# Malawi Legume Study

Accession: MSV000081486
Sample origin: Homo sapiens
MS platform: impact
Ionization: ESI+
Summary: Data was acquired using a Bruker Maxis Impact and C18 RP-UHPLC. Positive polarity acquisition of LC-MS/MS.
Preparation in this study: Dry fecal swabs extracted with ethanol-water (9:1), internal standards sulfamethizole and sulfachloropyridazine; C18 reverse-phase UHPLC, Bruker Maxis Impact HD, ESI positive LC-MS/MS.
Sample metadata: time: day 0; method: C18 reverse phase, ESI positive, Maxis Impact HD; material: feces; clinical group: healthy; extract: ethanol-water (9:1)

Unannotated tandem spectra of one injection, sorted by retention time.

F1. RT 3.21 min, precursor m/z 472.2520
[
* 91.0405  11
* 97.9945  16
* 120.0819  9
* 122.0276  9
* 129.0968  10
* 159.0243  11
* 190.9511  9
* 213.0863  10
* 213.1557  10
* 222.9949  12
* 226.9968  14
* 227.0565  11
* 232.9772  11
* 237.1381  11
* 270.8628  11
* 289.1490  10
* 307.0291  11
* 311.0100  9
* 344.8464  10
* 399.1130  9
* 420.8494  13
* 424.1160  10
* 456.0383  9
* 456.2458  11
* 469.2567  28
* 469.7521  40
* 470.2519  9
* 472.2559  100
]

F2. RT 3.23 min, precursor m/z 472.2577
[
* 89.0605  9
* 99.9843  6
* 133.0867  7
* 144.0742  3
* 166.0898  11
* 171.0537  4
* 188.0991  4
* 210.1156  4
* 230.0096  4
* 245.1338  4
* 271.0397  4
* 271.9514  6
* 287.1070  3
* 289.9738  5
* 371.9370  3
* 386.8582  4
* 386.9567  4
* 394.9199  4
* 405.9368  4
* 415.2851  6
* 448.2427  4
* 461.2686  7
* 469.2153  4
* 469.2450  10
* 469.4494  4
* 469.7447  16
* 470.2520  5
* 472.2581  100
]

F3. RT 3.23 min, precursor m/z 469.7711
[
* 84.9603  24
* 86.0960  20
* 120.0504  29
* 210.1174  23
* 219.0172  22
* 232.1353  33
* 239.1916  27
* 240.1139  21
* 271.1378  30
* 277.0674  34
* 282.0311  22
* 288.8162  29
* 306.1465  24
* 333.9989  23
* 343.1092  23
* 344.1805  68
* 345.1691  24
* 346.1809  25
* 364.9105  24
* 372.0069  23
* 407.0203  29
* 412.2352  23
* 413.0517  23
* 425.2239  21
* 426.2192  21
* 435.4917  27
* 447.0598  23
* 468.2507  100
]

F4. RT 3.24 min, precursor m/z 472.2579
[
* 85.0405  6
* 89.0576  11
* 135.0999  4
* 140.0688  5
* 147.0463  5
* 162.0525  4
* 162.1008  4
* 169.1359  4
* 172.0258  4
* 210.1137  8
* 229.1241  4
* 251.0334  4
* 254.9505  4
* 280.1326  4
* 285.9189  6
* 299.2095  6
* 331.1727  6
* 349.2498  6
* 352.0445  4
* 367.7485  6
* 392.4182  7
* 404.4828  6
* 442.1144  4
* 452.2386  5
* 469.2458  15
* 469.7547  11
* 470.2448  11
* 472.2577  100
]

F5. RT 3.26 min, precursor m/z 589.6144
[
* 180.1057  10
* 181.0752  11
* 186.0859  9
* 196.0992  9
* 204.0647  8
* 207.0907  8
* 211.1236  14
* 223.1579  8
* 225.1353  8
* 245.1898  8
* 246.0141  10
* 251.9805  8
* 254.0312  9
* 260.0545  8
* 299.1351  10
* 343.1651  100
* 344.1671  41
* 366.9532  9
* 392.8318  9
* 393.1909  9
* 399.8880  8
* 410.3218  8
* 445.2162  10
* 493.2195  9
* 516.9702  9
* 524.6150  9
* 542.9004  9
* 545.1199  10
]

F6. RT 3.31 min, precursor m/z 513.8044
[
* 93.0395  42
* 133.0842  100
* 162.0461  39
* 166.0899  64
* 175.9618  39
* 177.0348  31
* 177.0966  40
* 194.0805  32
* 207.0661  39
* 237.2122  37
* 240.1140  38
* 269.9045  32
* 271.0680  31
* 273.0777  40
* 313.1049  39
* 321.0317  31
* 338.1016  32
* 343.9810  31
* 359.9890  51
* 392.0442  36
* 406.8015  35
* 412.8928  33
* 413.3305  36
* 416.8752  33
* 436.4925  33
* 505.3017  62
* 506.3030  39
* 511.0096  33
]

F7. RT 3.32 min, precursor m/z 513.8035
[
* 89.0612  99
* 131.0026  44
* 133.0789  36
* 142.9889  33
* 144.0771  47
* 166.0867  73
* 177.1124  50
* 187.1087  36
* 200.1039  47
* 209.9257  42
* 210.1139  64
* 225.1653  35
* 229.1335  36
* 265.1710  42
* 276.1359  33
* 276.1548  46
* 316.2917  49
* 317.7050  36
* 325.3663  41
* 375.2254  55
* 414.4030  35
* 423.7401  35
* 437.9760  45
* 487.2541  45
* 501.9829  46
* 505.2945  100
* 506.2932  37
* 506.8034  59
]

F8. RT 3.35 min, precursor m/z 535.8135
[
* 89.0583  52
* 106.0514  37
* 133.0914  34
* 144.0759  86
* 166.0688  35
* 175.0973  34
* 176.9374  40
* 191.0723  63
* 193.0992  29
* 199.1275  30
* 237.0284  34
* 237.1014  31
* 241.9102  40
* 254.1404  30
* 274.8983  39
* 369.1971  31
* 369.3482  55
* 405.7368  47
* 411.9612  51
* 457.9272  31
* 469.0420  40
* 483.2759  52
* 489.2072  33
* 501.4366  36
* 524.8225  63
* 527.3097  100
* 527.7937  31
* 535.8056  89
]

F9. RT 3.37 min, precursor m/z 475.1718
[
* 209.0879  11
* 212.8939  9
* 222.0803  7
* 241.1291  8
* 249.1250  9
* 253.0506  7
* 254.1508  10
* 268.1308  8
* 271.1420  12
* 287.0422  9
* 299.1404  100
* 300.1401  37
* 301.1444  9
* 315.0022  8
* 335.6588  9
* 349.1226  10
* 353.3835  9
* 386.0830  7
* 398.7270  7
* 400.8634  7
* 406.9324  7
* 410.0675  10
* 415.9273  9
* 417.0346  9
* 420.9604  7
* 431.6553  9
* 463.6713  9
* 475.1647  34
]

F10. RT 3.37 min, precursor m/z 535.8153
[
* 89.0598  85
* 133.0865  100
* 141.0549  37
* 174.0685  34
* 175.0641  39
* 193.9441  45
* 207.0590  42
* 222.9380  33
* 231.0133  61
* 239.0326  33
* 244.9689  33
* 254.1424  40
* 275.0069  33
* 277.1010  56
* 287.1380  42
* 291.0349  30
* 309.1813  33
* 323.2794  49
* 373.0344  31
* 386.0642  35
* 388.8881  33
* 431.1330  30
* 455.9586  30
* 460.8953  31
* 504.1160  30
* 527.2974  46
* 527.7888  81
* 533.1129  30
]

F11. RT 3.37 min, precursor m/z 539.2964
[
* 133.0896  20
* 142.0683  19
* 185.1030  16
* 264.9764  15
* 268.0202  19
* 270.0042  14
* 287.9601  22
* 318.9712  16
* 322.8875  15
* 345.1179  18
* 356.8745  16
* 407.8902  21
* 411.1300  18
* 443.8293  25
* 462.0333  23
* 475.2473  18
* 480.5626  22
* 481.1212  19
* 483.0103  16
* 488.9827  20
* 489.8546  18
* 498.3601  15
* 510.3447  18
* 514.9041  15
* 517.2167  16
* 527.8147  35
* 537.5722  15
* 539.2991  100
]

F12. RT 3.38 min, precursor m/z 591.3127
[
* 79.0538  4
* 164.0707  9
* 199.7768  5
* 224.1293  5
* 240.1101  5
* 247.9808  4
* 260.0886  4
* 271.1376  6
* 285.1202  6
* 297.1703  4
* 343.1648  100
* 343.9102  5
* 344.1704  24
* 348.0349  5
* 379.0063  5
* 405.7543  4
* 423.6909  4
* 466.2237  8
* 467.2417  4
* 470.2299  5
* 488.7790  5
* 491.0028  5
* 517.3607  5
* 539.9467  5
* 552.2087  5
* 588.8145  4
* 589.2966  12
* 591.3161  51
]
